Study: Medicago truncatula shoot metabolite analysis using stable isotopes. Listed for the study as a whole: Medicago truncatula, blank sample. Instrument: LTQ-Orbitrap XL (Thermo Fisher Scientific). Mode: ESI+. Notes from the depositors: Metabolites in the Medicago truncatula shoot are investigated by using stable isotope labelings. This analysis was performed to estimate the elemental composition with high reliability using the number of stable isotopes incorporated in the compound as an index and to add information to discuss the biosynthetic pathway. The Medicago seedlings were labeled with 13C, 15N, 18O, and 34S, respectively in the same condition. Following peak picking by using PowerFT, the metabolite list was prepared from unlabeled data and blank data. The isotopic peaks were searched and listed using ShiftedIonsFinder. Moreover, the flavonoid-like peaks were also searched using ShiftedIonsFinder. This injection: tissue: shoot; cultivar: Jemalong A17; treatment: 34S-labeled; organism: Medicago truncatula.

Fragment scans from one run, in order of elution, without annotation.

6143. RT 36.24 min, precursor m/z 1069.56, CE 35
mz,intensity
1026.33,100
905.61,83
1052.66,82
917.19,73
427.45,61
951.05,61
940.78,46
450.70,43
1011.54,24
908.71,21

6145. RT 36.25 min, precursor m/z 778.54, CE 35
mz,intensity
501.43,100
636.52,70
551.30,49
652.85,43
637.48,38
519.43,36
500.22,34
635.47,32
681.82,31
761.64,25

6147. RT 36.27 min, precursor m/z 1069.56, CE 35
mz,intensity
923.03,100
725.09,54
742.87,32
567.03,31
423.28,27
581.45,24
730.97,13
585.07,10
906.94,8
599.40,7

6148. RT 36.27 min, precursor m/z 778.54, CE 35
mz,intensity
634.56,100
635.67,91
500.36,48
636.82,33
518.27,18
649.57,9
760.11,7
509.38,6
455.49,6
595.52,5

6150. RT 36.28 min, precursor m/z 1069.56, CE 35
mz,intensity
951.48,100
992.51,97
1052.77,93
567.24,77
424.56,64
1036.99,62
713.92,58
327.34,51
316.16,47
1028.97,44

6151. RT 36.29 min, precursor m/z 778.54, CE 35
mz,intensity
635.45,100
636.69,70
501.48,55
518.17,54
735.78,50
500.19,41
761.59,37
551.37,31
681.53,27
519.56,25

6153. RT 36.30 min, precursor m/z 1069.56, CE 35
mz,intensity
923.25,100
725.13,67
566.94,40
423.36,33
743.10,32
581.40,31
922.62,15
731.06,15
585.02,14
742.49,13

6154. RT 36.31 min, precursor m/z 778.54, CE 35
mz,intensity
635.69,100
634.61,92
500.58,31
636.68,21
455.23,8
518.40,7
715.62,4
615.98,4
732.02,3
760.10,3

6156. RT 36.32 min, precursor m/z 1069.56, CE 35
mz,intensity
1031.73,100
419.59,64
997.95,63
876.37,63
567.86,51
923.87,47
744.24,46
1052.24,45
1049.66,40
1037.66,34

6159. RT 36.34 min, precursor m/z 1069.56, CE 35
mz,intensity
923.06,100
725.13,71
567.01,37
743.03,35
423.46,32
581.38,32
731.17,18
585.13,15
742.41,10
760.99,10

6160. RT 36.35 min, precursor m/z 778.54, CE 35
mz,intensity
634.69,100
635.70,59
500.43,23
636.58,12
518.40,12
634.02,11
760.33,8
632.93,8
595.15,6
707.76,6

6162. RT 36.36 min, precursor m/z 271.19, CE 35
mz,intensity
253.10,100
271.29,47
137.05,44
254.21,38
123.03,23
158.30,22
213.00,21
231.35,19
229.68,14
200.98,13
